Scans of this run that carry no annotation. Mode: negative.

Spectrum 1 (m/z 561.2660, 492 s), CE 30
493.336 / 100
311.296 / 27
561.267 / 15
481.308 / 5
96.960 / 3

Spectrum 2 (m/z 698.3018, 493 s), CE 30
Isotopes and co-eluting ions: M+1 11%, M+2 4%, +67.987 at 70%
494.339 / 100
148.833 / 23
493.336 / 15
494.301 / 8
148.850 / 7
169.816 / 5
511.782 / 4
317.902 / 4

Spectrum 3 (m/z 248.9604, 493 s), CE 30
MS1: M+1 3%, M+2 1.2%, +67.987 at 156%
112.985 / 100

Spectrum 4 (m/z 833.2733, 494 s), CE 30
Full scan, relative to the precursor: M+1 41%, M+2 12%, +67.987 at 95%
493.336 / 100
561.324 / 27
112.985 / 11
349.787 / 6
217.193 / 6
521.252 / 6
272.005 / 6
258.941 / 6
87.997 / 5
616.901 / 5

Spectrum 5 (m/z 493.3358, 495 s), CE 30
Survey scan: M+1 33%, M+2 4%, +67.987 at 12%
493.336 / 100
96.960 / 12

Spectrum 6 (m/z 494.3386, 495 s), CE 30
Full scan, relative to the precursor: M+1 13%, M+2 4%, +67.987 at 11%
494.339 / 100
96.960 / 12
173.490 / 2

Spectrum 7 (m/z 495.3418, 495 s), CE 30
495.346 / 100
96.960 / 7
98.956 / 6
98.964 / 1
405.409 / 1
405.445 / 1
463.304 / 1
434.655 / 1
481.046 / 1
160.126 / 1

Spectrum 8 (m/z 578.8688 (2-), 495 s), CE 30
238.932 / 100
102.957 / 51
306.919 / 27
493.335 / 26
170.944 / 24
248.960 / 17
112.985 / 17
173.491 / 16
180.973 / 14
409.262 / 7

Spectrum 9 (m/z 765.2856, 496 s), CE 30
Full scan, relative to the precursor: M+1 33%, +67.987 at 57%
493.336 / 100
561.321 / 17
663.063 / 4
348.960 / 4
128.884 / 3

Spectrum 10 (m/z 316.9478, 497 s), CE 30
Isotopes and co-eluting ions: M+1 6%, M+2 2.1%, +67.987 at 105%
112.985 / 100

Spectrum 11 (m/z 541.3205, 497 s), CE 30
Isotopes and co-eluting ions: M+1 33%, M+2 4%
541.321 / 100
325.311 / 49
79.957 / 3
461.364 / 2
325.333 / 1

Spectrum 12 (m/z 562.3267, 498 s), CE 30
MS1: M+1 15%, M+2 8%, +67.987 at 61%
494.339 / 100
312.299 / 20
311.295 / 7
482.313 / 5
494.381 / 4

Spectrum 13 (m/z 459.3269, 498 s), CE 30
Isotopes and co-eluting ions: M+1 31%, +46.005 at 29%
459.327 / 100
148.831 / 12
102.956 / 8
186.929 / 4
254.915 / 4
337.314 / 2
408.200 / 2
310.794 / 2

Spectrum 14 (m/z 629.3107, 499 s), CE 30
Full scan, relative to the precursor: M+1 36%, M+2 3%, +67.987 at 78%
493.336 / 100
561.323 / 4

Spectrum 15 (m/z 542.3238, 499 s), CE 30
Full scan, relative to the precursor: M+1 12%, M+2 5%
542.324 / 100
326.315 / 31
325.312 / 13
135.934 / 3
409.042 / 3
183.198 / 3
184.882 / 3
474.551 / 3
232.777 / 2
528.435 / 2

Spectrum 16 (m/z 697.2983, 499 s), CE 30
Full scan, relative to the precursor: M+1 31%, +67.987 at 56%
493.336 / 100
561.322 / 7

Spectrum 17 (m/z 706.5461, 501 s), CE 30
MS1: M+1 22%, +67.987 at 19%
706.545 / 100
145.062 / 29
127.051 / 29
424.289 / 28
423.287 / 20
281.249 / 16
282.253 / 13
230.900 / 9
425.304 / 8
593.124 / 7

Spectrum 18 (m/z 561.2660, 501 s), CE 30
493.336 / 100
311.296 / 25
561.266 / 15
481.309 / 7
96.960 / 4

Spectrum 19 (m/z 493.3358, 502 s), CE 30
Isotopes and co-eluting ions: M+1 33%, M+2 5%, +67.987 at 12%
493.336 / 100
96.960 / 11

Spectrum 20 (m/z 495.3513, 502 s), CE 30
495.348 / 100
96.960 / 6
98.956 / 5
174.995 / 1
91.072 / 1
199.170 / 1
102.021 / 1
98.964 / 1

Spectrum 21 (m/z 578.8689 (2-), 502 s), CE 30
238.932 / 100
102.957 / 50
173.488 / 41
306.919 / 29
170.944 / 29
112.986 / 21
493.335 / 16
248.960 / 11
180.973 / 9
128.973 / 6

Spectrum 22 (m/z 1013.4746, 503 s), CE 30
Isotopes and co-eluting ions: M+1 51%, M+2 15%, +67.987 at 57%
152.995 / 100
945.487 / 90
591.209 / 75
236.927 / 31
279.232 / 28
682.487 / 27
962.563 / 27
658.475 / 26
799.344 / 26
283.745 / 25

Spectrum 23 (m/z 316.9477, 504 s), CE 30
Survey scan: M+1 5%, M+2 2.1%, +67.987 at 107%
112.985 / 100

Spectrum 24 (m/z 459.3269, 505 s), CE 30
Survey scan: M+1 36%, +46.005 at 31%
459.327 / 100
102.957 / 10
254.916 / 9
186.930 / 7
254.929 / 5
409.237 / 5
456.863 / 4
448.853 / 4
304.908 / 4
240.937 / 4

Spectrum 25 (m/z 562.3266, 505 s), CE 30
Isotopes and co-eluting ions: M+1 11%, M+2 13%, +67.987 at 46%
494.339 / 100
312.299 / 13
493.338 / 5
184.847 / 3
405.653 / 3

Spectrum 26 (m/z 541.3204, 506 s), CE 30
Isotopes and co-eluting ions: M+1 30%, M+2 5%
541.321 / 100
325.311 / 44
417.943 / 2
434.489 / 2
165.128 / 2
113.952 / 2
84.970 / 2
216.066 / 2
261.719 / 2
539.804 / 2

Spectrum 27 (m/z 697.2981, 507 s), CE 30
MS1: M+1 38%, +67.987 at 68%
493.336 / 100
561.323 / 9
523.111 / 4
493.367 / 3

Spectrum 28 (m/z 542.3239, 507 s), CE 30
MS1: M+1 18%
542.324 / 100
326.314 / 41
325.311 / 17
501.002 / 6
327.185 / 5
164.916 / 5
125.831 / 5
180.853 / 5

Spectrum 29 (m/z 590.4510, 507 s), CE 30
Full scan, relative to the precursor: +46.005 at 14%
293.211 / 100
294.216 / 96
148.830 / 57
295.228 / 48
296.232 / 44
148.837 / 41
148.818 / 35
112.985 / 33
277.217 / 29
195.139 / 27

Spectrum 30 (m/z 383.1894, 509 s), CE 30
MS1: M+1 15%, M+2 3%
116.928 / 100
383.189 / 82
339.200 / 30
100.933 / 24
84.939 / 19
321.189 / 12
99.926 / 11
365.179 / 5

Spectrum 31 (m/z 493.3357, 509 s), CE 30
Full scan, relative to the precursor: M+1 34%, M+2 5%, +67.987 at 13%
493.336 / 100
96.960 / 11

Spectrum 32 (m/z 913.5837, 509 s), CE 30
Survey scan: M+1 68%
913.584 / 100
257.154 / 14
605.383 / 11
277.180 / 3
695.414 / 3
89.978 / 2
486.248 / 2
733.588 / 2

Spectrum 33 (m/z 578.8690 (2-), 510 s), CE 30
238.932 / 100
102.957 / 66
173.485 / 32
306.920 / 32
112.985 / 27
170.944 / 17
248.961 / 11
173.494 / 11
493.336 / 11
180.973 / 9

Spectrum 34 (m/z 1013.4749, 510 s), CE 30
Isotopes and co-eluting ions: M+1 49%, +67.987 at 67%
945.486 / 100
152.996 / 83
591.211 / 67
409.451 / 28
279.233 / 25
379.907 / 20
602.447 / 19
911.023 / 19
127.885 / 18
826.250 / 18

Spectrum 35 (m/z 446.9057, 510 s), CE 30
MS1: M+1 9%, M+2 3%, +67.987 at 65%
174.956 / 100
242.944 / 9
146.961 / 6
257.083 / 3

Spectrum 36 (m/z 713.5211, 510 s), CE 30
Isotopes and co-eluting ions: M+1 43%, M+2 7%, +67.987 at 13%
457.282 / 100
148.831 / 74
475.291 / 60
148.843 / 36
148.838 / 30
148.820 / 27
295.228 / 25
148.850 / 24
148.825 / 21
713.522 / 20

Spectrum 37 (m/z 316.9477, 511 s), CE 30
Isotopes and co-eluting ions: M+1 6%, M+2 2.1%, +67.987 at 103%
112.985 / 100

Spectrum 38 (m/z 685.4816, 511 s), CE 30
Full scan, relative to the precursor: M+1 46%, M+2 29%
539.478 / 100
474.944 / 83
172.883 / 79
611.729 / 73

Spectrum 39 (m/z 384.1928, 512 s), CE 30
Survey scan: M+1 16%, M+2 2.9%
384.192 / 100
116.928 / 99
117.929 / 61
340.201 / 40
100.933 / 22
99.925 / 21
322.191 / 18
101.933 / 17
85.939 / 16
84.939 / 13

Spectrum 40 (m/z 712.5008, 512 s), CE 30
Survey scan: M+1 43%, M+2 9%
681.594 / 100
409.415 / 79
487.653 / 78
423.234 / 76
510.873 / 75
188.061 / 72
399.770 / 71
332.696 / 70
451.529 / 68
291.268 / 64

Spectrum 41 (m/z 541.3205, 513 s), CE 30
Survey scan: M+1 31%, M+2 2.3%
541.320 / 100
325.311 / 42
79.957 / 3
487.023 / 2
94.114 / 2
161.172 / 2
331.147 / 2

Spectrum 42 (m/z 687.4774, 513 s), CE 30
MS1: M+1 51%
493.333 / 100
551.296 / 49
239.994 / 30
255.234 / 27
322.179 / 24
225.199 / 23
476.698 / 22
412.322 / 22
295.190 / 21
211.201 / 21

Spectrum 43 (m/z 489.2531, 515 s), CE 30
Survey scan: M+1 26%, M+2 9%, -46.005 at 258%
359.154 / 100
427.216 / 56
443.247 / 9

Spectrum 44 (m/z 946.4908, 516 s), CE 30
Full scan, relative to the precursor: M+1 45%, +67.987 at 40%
148.830 / 100
152.996 / 89
148.839 / 56
148.822 / 56
946.495 / 47
148.814 / 46
591.209 / 42
148.847 / 40
592.216 / 35
148.856 / 34

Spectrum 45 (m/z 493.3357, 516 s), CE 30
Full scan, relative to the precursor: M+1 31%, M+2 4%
493.336 / 100
96.960 / 12

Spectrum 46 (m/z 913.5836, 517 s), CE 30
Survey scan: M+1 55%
913.584 / 100
257.155 / 16
605.388 / 12
112.985 / 7
83.884 / 5
285.882 / 5
100.114 / 5
281.284 / 5
235.283 / 5
400.053 / 5

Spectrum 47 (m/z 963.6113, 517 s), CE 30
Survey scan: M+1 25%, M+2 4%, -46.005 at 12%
917.606 / 100
609.406 / 65
699.438 / 59
277.181 / 59
608.404 / 55
278.184 / 47
390.237 / 30
698.437 / 30
389.233 / 30
205.160 / 24

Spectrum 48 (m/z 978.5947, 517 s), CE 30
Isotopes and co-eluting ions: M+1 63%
706.545 / 100
112.985 / 72
847.900 / 48
408.321 / 48
436.049 / 43
697.598 / 40
315.942 / 39
178.046 / 38
219.079 / 36
89.899 / 36

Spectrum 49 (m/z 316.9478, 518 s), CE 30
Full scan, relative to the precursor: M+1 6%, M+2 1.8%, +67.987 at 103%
112.985 / 100
173.487 / 5

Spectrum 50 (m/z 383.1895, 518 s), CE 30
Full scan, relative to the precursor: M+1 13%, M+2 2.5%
383.190 / 100
116.928 / 98
339.200 / 31
100.933 / 26
84.939 / 20
99.925 / 15
321.189 / 11
365.179 / 5
175.877 / 4
217.816 / 3

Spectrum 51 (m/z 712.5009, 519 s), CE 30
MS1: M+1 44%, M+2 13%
583.741 / 100
632.822 / 96
302.109 / 96
578.979 / 95
623.433 / 95
391.209 / 90
271.177 / 84
88.951 / 84

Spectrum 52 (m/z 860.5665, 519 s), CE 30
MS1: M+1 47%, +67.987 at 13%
281.248 / 100
293.212 / 47
168.042 / 6
752.941 / 5
612.630 / 5
111.111 / 5
224.069 / 5
607.086 / 5
280.137 / 5
330.036 / 5

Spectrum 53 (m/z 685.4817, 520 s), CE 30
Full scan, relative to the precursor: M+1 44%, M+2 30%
236.885 / 100
426.782 / 99
372.917 / 92
291.292 / 89
480.916 / 88
110.975 / 88

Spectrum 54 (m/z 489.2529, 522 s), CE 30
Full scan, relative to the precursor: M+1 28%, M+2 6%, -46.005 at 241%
359.154 / 100
427.216 / 60
443.248 / 8

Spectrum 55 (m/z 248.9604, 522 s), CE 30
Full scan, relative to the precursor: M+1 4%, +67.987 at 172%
112.985 / 100

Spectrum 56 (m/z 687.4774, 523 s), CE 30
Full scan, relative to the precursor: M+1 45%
493.336 / 100
583.523 / 51
289.852 / 48
351.040 / 48
453.913 / 47
546.032 / 47
431.107 / 46
406.310 / 43
457.342 / 43
355.082 / 39

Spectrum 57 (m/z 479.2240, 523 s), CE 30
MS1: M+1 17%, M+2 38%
148.836 / 100
148.828 / 70
148.844 / 56
148.820 / 53
148.852 / 47
148.812 / 40
96.960 / 36
148.860 / 33
80.046 / 28
256.313 / 20

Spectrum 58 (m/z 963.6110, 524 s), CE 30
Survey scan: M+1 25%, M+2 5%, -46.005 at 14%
917.604 / 100
608.405 / 71
698.434 / 60
278.185 / 50
277.181 / 50
699.439 / 49
609.408 / 43
390.237 / 35
389.233 / 24
206.163 / 20

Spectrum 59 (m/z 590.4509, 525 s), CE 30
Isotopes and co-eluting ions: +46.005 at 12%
293.212 / 100
294.215 / 84
296.232 / 39
148.830 / 37
295.229 / 35
278.222 / 28
148.837 / 26
148.842 / 25
195.139 / 24
112.986 / 21

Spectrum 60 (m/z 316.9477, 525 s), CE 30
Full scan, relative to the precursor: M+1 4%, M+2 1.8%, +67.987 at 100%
112.985 / 100

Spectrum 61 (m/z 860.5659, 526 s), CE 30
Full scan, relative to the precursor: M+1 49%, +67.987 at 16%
281.248 / 100
293.212 / 78
406.228 / 12
406.197 / 12
858.229 / 9
617.480 / 9
630.352 / 9
572.280 / 9
240.010 / 8
406.127 / 8

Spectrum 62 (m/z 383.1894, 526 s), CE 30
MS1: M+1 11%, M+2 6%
116.928 / 100
383.190 / 96
339.200 / 49
138.840 / 20
100.933 / 20
363.843 / 18

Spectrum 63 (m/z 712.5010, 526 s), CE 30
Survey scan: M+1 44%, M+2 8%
277.218 / 100
191.146 / 67
648.845 / 61
568.223 / 59
120.104 / 58
655.305 / 57
404.408 / 56
506.344 / 56
334.134 / 56
456.026 / 51

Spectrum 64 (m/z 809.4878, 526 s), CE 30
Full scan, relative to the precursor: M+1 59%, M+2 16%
100.933 / 100
158.975 / 51
423.121 / 8
445.312 / 7
653.963 / 7
628.384 / 6
343.356 / 6
581.241 / 6
118.851 / 6
373.253 / 6

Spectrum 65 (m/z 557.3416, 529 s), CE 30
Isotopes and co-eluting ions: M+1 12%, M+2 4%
557.339 / 100
339.327 / 27
341.333 / 12
340.330 / 9
79.957 / 1
81.953 / 1
82.961 / 1

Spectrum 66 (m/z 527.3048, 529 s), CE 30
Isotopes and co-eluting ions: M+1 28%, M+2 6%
527.305 / 100
311.295 / 46
102.956 / 5
254.917 / 4
112.985 / 3
322.902 / 2
246.906 / 2
520.934 / 2
391.916 / 2
78.997 / 2

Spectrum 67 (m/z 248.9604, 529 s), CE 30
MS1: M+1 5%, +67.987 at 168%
112.985 / 100

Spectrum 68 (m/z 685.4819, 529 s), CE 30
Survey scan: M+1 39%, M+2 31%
280.236 / 100
127.051 / 98
442.800 / 82
569.799 / 74
281.241 / 70
489.177 / 66
534.352 / 65
286.697 / 65
534.247 / 62
123.029 / 58

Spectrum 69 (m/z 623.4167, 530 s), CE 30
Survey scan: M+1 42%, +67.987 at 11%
555.336 / 100
339.327 / 19
406.151 / 5
458.034 / 4
510.249 / 4
406.012 / 4
341.668 / 4
254.993 / 3
136.957 / 3
243.998 / 3

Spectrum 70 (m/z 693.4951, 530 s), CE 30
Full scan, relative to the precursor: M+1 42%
148.833 / 100
279.234 / 68
148.842 / 53
148.825 / 51
311.223 / 50
148.817 / 49
148.850 / 48
148.809 / 36
148.866 / 26
148.858 / 24

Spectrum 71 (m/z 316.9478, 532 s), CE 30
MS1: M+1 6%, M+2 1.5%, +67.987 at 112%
112.985 / 100

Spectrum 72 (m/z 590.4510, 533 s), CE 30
293.212 / 100
294.215 / 89
295.228 / 35
112.985 / 30
296.231 / 25
181.976 / 19
277.216 / 16
271.026 / 13
328.406 / 13
344.761 / 13

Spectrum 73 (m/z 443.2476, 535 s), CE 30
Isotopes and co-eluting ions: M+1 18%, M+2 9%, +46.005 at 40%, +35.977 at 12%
359.154 / 100
102.957 / 62
427.216 / 51
112.985 / 12
170.944 / 6
238.931 / 5
319.837 / 3
332.848 / 3
290.864 / 3

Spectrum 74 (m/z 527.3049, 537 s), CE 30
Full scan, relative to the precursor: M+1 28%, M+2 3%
527.305 / 100
311.295 / 42
102.957 / 5
441.446 / 3
208.781 / 3
506.488 / 3
261.143 / 2
254.917 / 2
293.869 / 2

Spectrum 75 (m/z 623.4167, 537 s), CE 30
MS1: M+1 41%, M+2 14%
555.336 / 100
339.327 / 9
256.138 / 7
165.017 / 6
364.765 / 6
285.155 / 6
545.032 / 6
203.913 / 6
122.037 / 6
283.264 / 5

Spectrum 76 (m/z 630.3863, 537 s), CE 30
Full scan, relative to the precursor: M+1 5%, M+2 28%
432.356 / 100
148.833 / 29
431.353 / 23
494.341 / 14
308.056 / 5
310.323 / 5
149.001 / 4

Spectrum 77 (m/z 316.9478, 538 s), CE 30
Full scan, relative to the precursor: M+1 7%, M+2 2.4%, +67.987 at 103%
112.985 / 100
173.489 / 6

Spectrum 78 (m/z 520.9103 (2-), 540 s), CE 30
112.985 / 100
248.960 / 60
180.973 / 34
173.484 / 9
316.949 / 7
173.493 / 3

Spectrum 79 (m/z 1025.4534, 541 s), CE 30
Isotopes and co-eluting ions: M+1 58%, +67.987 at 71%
685.516 / 100
112.985 / 27
445.268 / 13
585.445 / 12
453.958 / 10
160.173 / 9
575.784 / 9
215.768 / 9
326.704 / 9
429.014 / 9

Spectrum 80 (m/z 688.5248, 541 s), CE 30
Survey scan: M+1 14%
688.524 / 100
127.051 / 32
145.062 / 21
280.237 / 15
279.234 / 14
128.054 / 12
248.029 / 11
146.064 / 11
464.013 / 11
363.739 / 10

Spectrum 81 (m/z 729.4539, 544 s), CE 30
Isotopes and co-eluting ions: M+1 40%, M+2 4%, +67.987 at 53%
233.116 / 100
311.222 / 74
281.249 / 56
112.985 / 44
593.479 / 41
431.352 / 35
615.459 / 31
333.206 / 21
669.928 / 17
477.962 / 17

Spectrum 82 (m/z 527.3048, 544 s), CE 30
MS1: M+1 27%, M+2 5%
527.305 / 100
311.295 / 49
408.689 / 5
79.957 / 5
254.917 / 4
312.085 / 4
408.718 / 4
307.307 / 4
407.461 / 4
350.874 / 4

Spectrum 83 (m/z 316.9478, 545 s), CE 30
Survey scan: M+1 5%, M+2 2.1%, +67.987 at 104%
112.985 / 100

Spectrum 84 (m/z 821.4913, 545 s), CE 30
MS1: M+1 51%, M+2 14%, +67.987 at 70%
685.516 / 100
145.062 / 7
279.233 / 7
127.051 / 5
667.507 / 4

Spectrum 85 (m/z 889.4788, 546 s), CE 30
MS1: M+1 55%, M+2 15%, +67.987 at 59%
685.516 / 100
145.062 / 6
445.269 / 5
279.232 / 5
127.051 / 4
667.505 / 4
405.274 / 3
685.448 / 3
773.061 / 3
513.257 / 3

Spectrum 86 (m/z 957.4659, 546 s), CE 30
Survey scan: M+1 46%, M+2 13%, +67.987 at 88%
685.516 / 100
112.985 / 8
445.268 / 6
513.257 / 6
191.901 / 5
707.492 / 5
575.995 / 5
778.743 / 5
121.962 / 4
418.827 / 4

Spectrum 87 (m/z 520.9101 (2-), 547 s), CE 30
112.985 / 100
248.960 / 58
180.973 / 33
316.948 / 6
173.484 / 5

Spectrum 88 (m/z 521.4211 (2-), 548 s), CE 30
112.985 / 100
248.961 / 50
180.973 / 33
281.249 / 26
239.165 / 26
316.949 / 5
173.484 / 5
257.176 / 4

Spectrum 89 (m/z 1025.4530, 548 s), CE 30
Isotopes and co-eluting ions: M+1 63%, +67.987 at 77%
685.516 / 100
148.837 / 53
148.828 / 45
148.845 / 34
148.820 / 32
148.853 / 30
112.986 / 22
148.812 / 16
432.478 / 15
237.880 / 14

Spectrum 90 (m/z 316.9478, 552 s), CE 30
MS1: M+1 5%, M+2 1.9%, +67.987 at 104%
112.985 / 100

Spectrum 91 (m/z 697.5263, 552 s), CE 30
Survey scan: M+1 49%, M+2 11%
493.335 / 100
441.286 / 49
459.297 / 47
281.248 / 38
279.232 / 32
661.517 / 24
103.019 / 14
664.846 / 13
310.377 / 12
169.993 / 12

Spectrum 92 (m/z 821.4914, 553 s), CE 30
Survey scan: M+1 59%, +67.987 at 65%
685.516 / 100
145.061 / 7
815.980 / 6
405.275 / 6
483.142 / 5
208.167 / 5
210.093 / 5
819.005 / 5
450.411 / 5
127.051 / 5

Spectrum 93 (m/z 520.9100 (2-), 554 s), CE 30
112.985 / 100
248.960 / 59
180.973 / 39
173.490 / 9
316.948 / 7

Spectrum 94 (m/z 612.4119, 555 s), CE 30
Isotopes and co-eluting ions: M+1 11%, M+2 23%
148.831 / 100
148.840 / 52
148.847 / 47
148.823 / 42
148.855 / 37
148.815 / 34
148.863 / 27
148.807 / 22
275.298 / 20
119.971 / 18

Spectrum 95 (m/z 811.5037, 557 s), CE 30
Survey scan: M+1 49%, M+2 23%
100.933 / 100
158.975 / 40
685.517 / 11
108.857 / 6
216.050 / 6
289.129 / 5
457.678 / 5
194.782 / 5

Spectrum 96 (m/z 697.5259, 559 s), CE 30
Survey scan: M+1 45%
281.249 / 100
493.334 / 53
629.466 / 39
279.232 / 33
441.286 / 20
459.296 / 18
313.238 / 12
140.011 / 12
451.441 / 10
273.745 / 10

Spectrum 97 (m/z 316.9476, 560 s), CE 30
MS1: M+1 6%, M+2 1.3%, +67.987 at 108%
112.985 / 100

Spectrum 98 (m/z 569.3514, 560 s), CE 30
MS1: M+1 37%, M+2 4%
569.352 / 100
353.343 / 40
255.233 / 10
313.238 / 10
228.902 / 7
312.226 / 6
271.101 / 5
294.179 / 5
220.011 / 4
136.072 / 4

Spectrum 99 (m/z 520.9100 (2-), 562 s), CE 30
112.985 / 100
248.960 / 67
180.973 / 39
173.488 / 12
316.948 / 8

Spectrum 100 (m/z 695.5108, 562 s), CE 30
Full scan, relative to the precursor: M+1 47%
281.249 / 100
311.223 / 45
263.849 / 36
579.151 / 35
581.371 / 32
458.466 / 31
372.183 / 31
342.714 / 30
675.384 / 29
391.734 / 27

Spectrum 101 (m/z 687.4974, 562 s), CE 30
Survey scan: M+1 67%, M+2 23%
145.061 / 100
127.051 / 91
280.236 / 70
279.233 / 64
406.034 / 58
281.240 / 55
244.149 / 54
419.662 / 51
510.963 / 49
656.082 / 49

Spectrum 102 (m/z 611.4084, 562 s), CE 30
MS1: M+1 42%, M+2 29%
295.228 / 100
279.233 / 69
313.239 / 43
123.933 / 33
118.064 / 28
178.138 / 27

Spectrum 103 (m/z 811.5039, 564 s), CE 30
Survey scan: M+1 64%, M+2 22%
100.933 / 100
158.975 / 41
409.261 / 6
150.106 / 6
188.917 / 5
777.813 / 5
273.792 / 5
84.999 / 5
158.015 / 5
191.238 / 5

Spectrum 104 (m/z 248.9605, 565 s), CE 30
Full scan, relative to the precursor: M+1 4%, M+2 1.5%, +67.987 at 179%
112.985 / 100
173.488 / 19

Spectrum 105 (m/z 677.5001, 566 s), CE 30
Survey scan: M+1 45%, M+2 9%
315.359 / 100
609.482 / 98
330.366 / 90
407.664 / 87
449.974 / 86
409.496 / 85
391.666 / 84
409.239 / 83
492.747 / 80

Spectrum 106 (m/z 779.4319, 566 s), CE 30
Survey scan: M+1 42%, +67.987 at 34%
126.905 / 100
112.986 / 62
148.837 / 59
148.828 / 52
279.233 / 45
295.228 / 41
148.845 / 39
148.820 / 36
148.812 / 27
597.449 / 24

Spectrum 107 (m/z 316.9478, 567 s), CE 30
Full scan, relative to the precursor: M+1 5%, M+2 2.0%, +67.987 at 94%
112.985 / 100

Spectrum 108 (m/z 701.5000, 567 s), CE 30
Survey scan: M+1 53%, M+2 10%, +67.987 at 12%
151.040 / 100
255.233 / 38
445.259 / 18
293.213 / 13
633.426 / 9
347.187 / 9
427.248 / 8
102.956 / 7
633.482 / 7
429.483 / 7

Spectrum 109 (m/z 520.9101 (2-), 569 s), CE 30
112.985 / 100
248.960 / 56
180.973 / 38
316.948 / 8
173.483 / 6
173.492 / 4

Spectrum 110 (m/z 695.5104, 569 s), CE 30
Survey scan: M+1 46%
281.249 / 100
311.222 / 28
312.169 / 17
424.320 / 16
657.410 / 16
435.659 / 16
375.942 / 16
131.899 / 15
330.880 / 15
636.478 / 15

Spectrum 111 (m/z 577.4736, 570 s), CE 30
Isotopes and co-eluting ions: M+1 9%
280.236 / 100
279.233 / 82
296.231 / 71
281.239 / 49
295.228 / 48
297.244 / 32
297.232 / 21
278.221 / 21
314.241 / 15
577.481 / 14

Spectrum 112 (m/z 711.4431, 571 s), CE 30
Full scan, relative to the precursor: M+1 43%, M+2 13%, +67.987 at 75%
295.227 / 100
279.233 / 72
112.985 / 69
597.451 / 56
575.470 / 26
643.458 / 16
486.788 / 9
313.240 / 9
573.709 / 9
528.756 / 8

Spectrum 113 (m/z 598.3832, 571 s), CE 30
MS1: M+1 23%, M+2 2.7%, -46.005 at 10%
195.030 / 100
598.383 / 94
196.033 / 42
420.357 / 21
179.035 / 16
151.040 / 16
551.930 / 9
275.084 / 8
419.353 / 7
111.990 / 7

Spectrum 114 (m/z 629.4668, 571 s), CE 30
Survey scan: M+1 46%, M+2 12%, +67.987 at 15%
629.467 / 100
140.012 / 61
78.959 / 13
493.335 / 10
311.223 / 9
431.352 / 9
263.172 / 6
282.944 / 5
410.332 / 5
435.132 / 5

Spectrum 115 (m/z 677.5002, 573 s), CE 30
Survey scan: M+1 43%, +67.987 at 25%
173.489 / 100
274.895 / 17
406.644 / 14
96.799 / 12
91.589 / 12
244.247 / 12
406.471 / 12
210.738 / 11
79.532 / 10

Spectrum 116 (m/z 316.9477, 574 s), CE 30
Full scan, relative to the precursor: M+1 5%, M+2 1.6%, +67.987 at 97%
112.985 / 100

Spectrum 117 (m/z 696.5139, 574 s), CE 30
277.217 / 100
281.249 / 88
177.119 / 54
590.466 / 51
338.000 / 48
627.903 / 45
175.155 / 43

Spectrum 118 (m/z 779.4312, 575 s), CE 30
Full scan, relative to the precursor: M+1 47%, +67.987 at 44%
126.905 / 100
112.985 / 87
279.233 / 84
295.228 / 65
575.468 / 56
272.963 / 32
277.217 / 30
649.555 / 28
207.876 / 25
624.243 / 24

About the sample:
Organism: Helicoverpa armigera
Acquired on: Thermo Fusion Tribrid Orbitrap
Treatment: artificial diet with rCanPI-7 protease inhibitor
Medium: artificial diet
Time: early response (0.5-6 h)
Material: whole larvae
Method: negative mode
Sample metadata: sample source: Early
Study: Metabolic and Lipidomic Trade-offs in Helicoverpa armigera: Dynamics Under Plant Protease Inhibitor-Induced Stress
